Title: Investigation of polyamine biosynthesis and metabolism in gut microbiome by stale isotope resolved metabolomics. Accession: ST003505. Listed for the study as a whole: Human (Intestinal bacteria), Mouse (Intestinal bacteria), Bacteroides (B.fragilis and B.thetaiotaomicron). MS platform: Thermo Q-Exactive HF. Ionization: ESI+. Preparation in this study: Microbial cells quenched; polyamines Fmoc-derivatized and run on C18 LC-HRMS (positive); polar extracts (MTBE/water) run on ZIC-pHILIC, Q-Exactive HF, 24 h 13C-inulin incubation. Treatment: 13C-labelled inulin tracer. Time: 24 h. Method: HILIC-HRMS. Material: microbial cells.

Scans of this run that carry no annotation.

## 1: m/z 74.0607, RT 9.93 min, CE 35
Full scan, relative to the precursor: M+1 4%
mz_values: [74.061, 56.050]
intensity_values: [100, 1]

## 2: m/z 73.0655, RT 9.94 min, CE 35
mz_values: [73.065, 59.966, 57.872, 55.055, 55.019]
intensity_values: [100, 5, 6, 11, 6]

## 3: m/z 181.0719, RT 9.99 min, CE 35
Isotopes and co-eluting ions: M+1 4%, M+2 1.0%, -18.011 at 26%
mz_values: [163.061, 137.055, 136.051, 134.063, 119.044, 90.047, 76.031, 72.036]
intensity_values: [8, 88, 4, 12, 32, 100, 29, 9]

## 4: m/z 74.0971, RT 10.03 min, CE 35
mz_values: [74.097, 56.050]
intensity_values: [100, 2]

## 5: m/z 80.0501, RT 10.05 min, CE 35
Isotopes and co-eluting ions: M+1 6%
mz_values: [80.050, 63.999, 53.039]
intensity_values: [100, 1, 1]

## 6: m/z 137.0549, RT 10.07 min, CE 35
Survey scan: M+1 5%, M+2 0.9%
mz_values: [137.055, 119.044, 90.047, 76.031, 75.028]
intensity_values: [7, 10, 74, 100, 8]

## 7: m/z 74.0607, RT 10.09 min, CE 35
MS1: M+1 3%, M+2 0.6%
mz_values: [74.061, 68.527, 56.050]
intensity_values: [100, 1, 1]

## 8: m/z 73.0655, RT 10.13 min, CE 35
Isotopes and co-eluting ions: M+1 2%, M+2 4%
mz_values: [73.065, 60.465, 53.003, 50.808]
intensity_values: [100, 4, 11, 4]

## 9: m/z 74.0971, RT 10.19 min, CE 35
mz_values: [74.097, 56.050]
intensity_values: [100, 2]

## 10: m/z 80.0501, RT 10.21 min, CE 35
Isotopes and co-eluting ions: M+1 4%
mz_values: [80.050, 63.999, 53.040]
intensity_values: [100, 1, 2]

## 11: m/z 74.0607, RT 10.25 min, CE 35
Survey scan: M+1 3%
mz_values: [74.061, 56.050]
intensity_values: [100, 2]

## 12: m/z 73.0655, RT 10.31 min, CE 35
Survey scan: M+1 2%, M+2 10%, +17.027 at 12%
mz_values: [73.065, 59.745, 55.055, 53.003]
intensity_values: [100, 4, 4, 7]

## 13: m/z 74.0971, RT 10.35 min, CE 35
mz_values: [74.097, 56.050]
intensity_values: [100, 3]

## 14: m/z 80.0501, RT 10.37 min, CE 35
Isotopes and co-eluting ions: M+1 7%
mz_values: [80.050, 63.999, 53.039]
intensity_values: [100, 1, 2]

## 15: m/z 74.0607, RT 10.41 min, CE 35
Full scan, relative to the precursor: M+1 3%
mz_values: [74.061, 56.050]
intensity_values: [100, 1]

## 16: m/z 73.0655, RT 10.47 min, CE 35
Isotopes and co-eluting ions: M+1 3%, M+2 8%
mz_values: [73.066, 55.055, 55.019, 53.003, 51.074]
intensity_values: [100, 5, 4, 12, 2]

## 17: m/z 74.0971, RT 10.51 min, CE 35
mz_values: [74.097, 56.050]
intensity_values: [100, 1]

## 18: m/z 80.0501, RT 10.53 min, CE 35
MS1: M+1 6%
mz_values: [80.050, 63.999, 53.039]
intensity_values: [100, 1, 2]

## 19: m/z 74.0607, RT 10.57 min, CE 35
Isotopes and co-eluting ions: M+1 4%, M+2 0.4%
mz_values: [74.061, 56.050]
intensity_values: [100, 2]

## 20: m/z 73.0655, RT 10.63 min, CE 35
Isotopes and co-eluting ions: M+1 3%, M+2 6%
mz_values: [73.066, 70.986, 65.315, 60.165, 55.055, 53.665, 53.003]
intensity_values: [100, 2, 2, 2, 4, 2, 12]

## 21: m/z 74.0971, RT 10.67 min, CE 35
mz_values: [74.097, 56.050]
intensity_values: [100, 2]

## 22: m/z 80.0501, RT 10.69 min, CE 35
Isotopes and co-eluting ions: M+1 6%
mz_values: [80.050, 63.999, 53.039]
intensity_values: [100, 1, 2]

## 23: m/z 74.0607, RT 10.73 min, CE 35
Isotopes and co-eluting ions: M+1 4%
mz_values: [74.061, 56.050]
intensity_values: [100, 1]

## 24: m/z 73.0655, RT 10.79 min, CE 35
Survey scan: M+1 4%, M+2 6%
mz_values: [73.066, 70.882, 55.055, 55.019, 53.003]
intensity_values: [100, 2, 6, 3, 12]

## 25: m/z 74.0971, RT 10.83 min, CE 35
mz_values: [74.097, 71.957, 64.032, 62.899, 56.050, 55.086]
intensity_values: [100, 1, 1, 1, 1, 1]

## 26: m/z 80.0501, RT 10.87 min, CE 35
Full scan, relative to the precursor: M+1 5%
mz_values: [80.050, 63.998, 53.039]
intensity_values: [100, 1, 2]

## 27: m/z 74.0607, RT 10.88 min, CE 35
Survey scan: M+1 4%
mz_values: [74.061, 68.022, 56.050]
intensity_values: [100, 1, 1]

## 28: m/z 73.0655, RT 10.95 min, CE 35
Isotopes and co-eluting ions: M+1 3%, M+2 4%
mz_values: [73.066, 55.741, 55.055, 55.019, 54.350, 53.003]
intensity_values: [100, 2, 4, 4, 2, 12]

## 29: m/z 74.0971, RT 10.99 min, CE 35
mz_values: [74.097, 56.050]
intensity_values: [100, 2]

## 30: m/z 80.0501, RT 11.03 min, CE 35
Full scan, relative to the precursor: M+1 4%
mz_values: [80.050, 63.999, 53.039]
intensity_values: [100, 1, 2]

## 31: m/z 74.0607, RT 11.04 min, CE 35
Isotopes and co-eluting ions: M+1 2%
mz_values: [74.061, 56.050]
intensity_values: [100, 1]

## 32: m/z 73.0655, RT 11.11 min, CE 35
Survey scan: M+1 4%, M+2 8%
mz_values: [73.066, 69.324, 65.135, 59.522, 56.050, 55.055, 55.019, 53.450, 53.003]
intensity_values: [100, 2, 2, 4, 3, 10, 3, 2, 12]

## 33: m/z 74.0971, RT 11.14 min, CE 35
mz_values: [74.097, 56.050]
intensity_values: [100, 2]

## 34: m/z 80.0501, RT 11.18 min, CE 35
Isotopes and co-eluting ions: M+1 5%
mz_values: [80.050, 63.999, 53.039]
intensity_values: [100, 1, 2]

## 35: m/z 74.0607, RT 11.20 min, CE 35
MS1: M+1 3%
mz_values: [74.061, 56.050]
intensity_values: [100, 1]

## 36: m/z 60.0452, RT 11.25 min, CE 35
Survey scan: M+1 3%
mz_values: [60.082, 60.045, 59.061]
intensity_values: [1, 100, 11]

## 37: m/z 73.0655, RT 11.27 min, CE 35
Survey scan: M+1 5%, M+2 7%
mz_values: [73.065, 60.843, 59.249, 55.055, 53.003, 51.505, 50.638]
intensity_values: [100, 4, 3, 7, 8, 4, 4]

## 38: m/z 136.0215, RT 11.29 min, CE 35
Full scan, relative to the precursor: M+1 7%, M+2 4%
mz_values: [136.022, 95.086, 93.071, 91.055, 90.047, 81.070, 76.031, 59.050]
intensity_values: [100, 1, 3, 1, 1, 2, 2, 3]

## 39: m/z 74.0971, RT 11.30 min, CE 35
mz_values: [74.097, 74.061, 73.066]
intensity_values: [61, 100, 3]

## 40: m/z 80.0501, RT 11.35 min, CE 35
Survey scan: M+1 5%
mz_values: [80.050, 63.999, 53.039]
intensity_values: [100, 1, 2]

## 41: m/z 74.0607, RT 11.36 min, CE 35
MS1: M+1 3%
mz_values: [74.061, 56.050]
intensity_values: [100, 1]

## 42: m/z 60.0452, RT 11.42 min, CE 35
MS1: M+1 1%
mz_values: [60.082, 60.045, 59.061]
intensity_values: [1, 100, 10]

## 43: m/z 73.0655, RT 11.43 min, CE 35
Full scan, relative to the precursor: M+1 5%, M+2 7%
mz_values: [73.065, 57.839, 55.848, 55.055, 55.019, 54.154, 53.859, 53.003]
intensity_values: [100, 3, 3, 7, 3, 2, 2, 13]

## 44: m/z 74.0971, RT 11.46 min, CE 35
mz_values: [74.097, 56.050]
intensity_values: [100, 3]

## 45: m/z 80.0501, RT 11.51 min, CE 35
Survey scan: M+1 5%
mz_values: [80.050, 63.998, 53.040]
intensity_values: [100, 1, 1]

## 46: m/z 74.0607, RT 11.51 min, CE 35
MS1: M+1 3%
mz_values: [74.061, 72.045, 56.050]
intensity_values: [100, 1, 1]

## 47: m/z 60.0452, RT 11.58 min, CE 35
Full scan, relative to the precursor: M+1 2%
mz_values: [60.081, 60.045, 59.061]
intensity_values: [1, 100, 11]

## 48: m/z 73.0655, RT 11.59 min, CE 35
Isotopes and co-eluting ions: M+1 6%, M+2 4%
mz_values: [73.066, 57.121, 55.055, 55.019, 53.003]
intensity_values: [100, 2, 5, 4, 12]

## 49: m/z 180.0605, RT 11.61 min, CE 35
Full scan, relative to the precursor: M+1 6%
mz_values: [137.055, 136.051, 119.044, 118.041, 90.047, 76.031, 75.028, 59.050]
intensity_values: [52, 10, 32, 7, 100, 59, 11, 4]

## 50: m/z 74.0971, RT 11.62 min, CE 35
mz_values: [74.097, 56.050]
intensity_values: [100, 2]

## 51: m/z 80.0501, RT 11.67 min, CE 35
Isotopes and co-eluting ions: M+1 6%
mz_values: [80.050, 63.999, 53.039]
intensity_values: [100, 1, 2]

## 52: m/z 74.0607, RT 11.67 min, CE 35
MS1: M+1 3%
mz_values: [74.061, 56.050]
intensity_values: [100, 1]

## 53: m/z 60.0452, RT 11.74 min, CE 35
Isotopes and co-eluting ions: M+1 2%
mz_values: [60.082, 60.045, 59.061]
intensity_values: [1, 100, 11]

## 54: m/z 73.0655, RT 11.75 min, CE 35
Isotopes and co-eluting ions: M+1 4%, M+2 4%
mz_values: [73.065, 66.739, 59.890, 55.055, 53.003]
intensity_values: [100, 3, 3, 7, 6]

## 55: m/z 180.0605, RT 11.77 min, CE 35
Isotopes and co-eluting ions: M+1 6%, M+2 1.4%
mz_values: [137.055, 136.052, 133.052, 119.044, 118.041, 90.047, 76.031, 75.028]
intensity_values: [59, 12, 4, 38, 8, 100, 59, 13]

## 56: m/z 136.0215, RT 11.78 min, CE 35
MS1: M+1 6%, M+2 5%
mz_values: [136.022, 119.044, 118.041, 93.070, 90.047, 89.043, 76.031, 75.028, 59.050]
intensity_values: [100, 3, 2, 3, 32, 2, 29, 21, 3]

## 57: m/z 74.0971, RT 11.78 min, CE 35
mz_values: [74.097, 56.050]
intensity_values: [100, 2]

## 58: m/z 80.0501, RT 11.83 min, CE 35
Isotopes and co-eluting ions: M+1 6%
mz_values: [80.050, 63.999, 53.040]
intensity_values: [100, 1, 2]

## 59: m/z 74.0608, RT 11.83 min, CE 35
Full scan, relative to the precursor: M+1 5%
mz_values: [74.061, 56.050]
intensity_values: [100, 1]

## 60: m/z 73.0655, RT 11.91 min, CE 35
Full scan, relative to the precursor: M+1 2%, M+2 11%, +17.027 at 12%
mz_values: [73.066, 53.003]
intensity_values: [100, 7]

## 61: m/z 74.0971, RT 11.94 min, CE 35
mz_values: [74.097, 56.050]
intensity_values: [100, 2]

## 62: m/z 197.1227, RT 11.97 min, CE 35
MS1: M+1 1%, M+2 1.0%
mz_values: [197.123, 180.096, 179.112, 133.087, 88.095, 86.079]
intensity_values: [12, 5, 7, 100, 6, 14]

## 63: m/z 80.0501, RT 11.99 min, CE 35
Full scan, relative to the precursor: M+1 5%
mz_values: [80.050, 63.999, 53.040]
intensity_values: [100, 1, 1]

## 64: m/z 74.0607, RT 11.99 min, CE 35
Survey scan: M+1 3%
mz_values: [74.061, 56.050]
intensity_values: [100, 1]

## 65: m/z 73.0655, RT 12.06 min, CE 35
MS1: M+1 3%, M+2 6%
mz_values: [73.066, 55.055, 55.019, 53.003]
intensity_values: [100, 4, 4, 5]

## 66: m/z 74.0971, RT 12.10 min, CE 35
mz_values: [74.097, 56.051]
intensity_values: [100, 1]

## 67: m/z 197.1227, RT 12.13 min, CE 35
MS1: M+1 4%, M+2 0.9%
mz_values: [197.123, 180.096, 179.112, 133.087, 132.084, 88.095, 86.079]
intensity_values: [12, 5, 6, 100, 4, 6, 15]

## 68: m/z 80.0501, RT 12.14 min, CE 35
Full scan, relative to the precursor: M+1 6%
mz_values: [80.050, 63.999, 53.039]
intensity_values: [100, 1, 2]

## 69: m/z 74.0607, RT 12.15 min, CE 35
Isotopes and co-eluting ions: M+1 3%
mz_values: [74.061, 56.050]
intensity_values: [100, 2]

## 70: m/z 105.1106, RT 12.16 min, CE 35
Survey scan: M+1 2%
mz_values: [105.111, 61.085, 60.082, 58.066]
intensity_values: [98, 8, 100, 10]

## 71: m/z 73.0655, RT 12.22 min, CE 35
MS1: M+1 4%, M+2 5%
mz_values: [73.066, 69.290, 69.202, 58.029, 55.055, 55.019, 54.686, 53.003]
intensity_values: [100, 3, 2, 3, 7, 4, 3, 11]

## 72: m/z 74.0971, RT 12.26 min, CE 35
mz_values: [74.097, 56.050]
intensity_values: [100, 2]

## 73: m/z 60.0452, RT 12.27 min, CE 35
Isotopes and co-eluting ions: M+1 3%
mz_values: [60.045, 58.066]
intensity_values: [100, 2]

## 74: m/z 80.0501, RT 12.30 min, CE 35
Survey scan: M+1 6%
mz_values: [80.050, 63.999, 53.040]
intensity_values: [100, 1, 2]
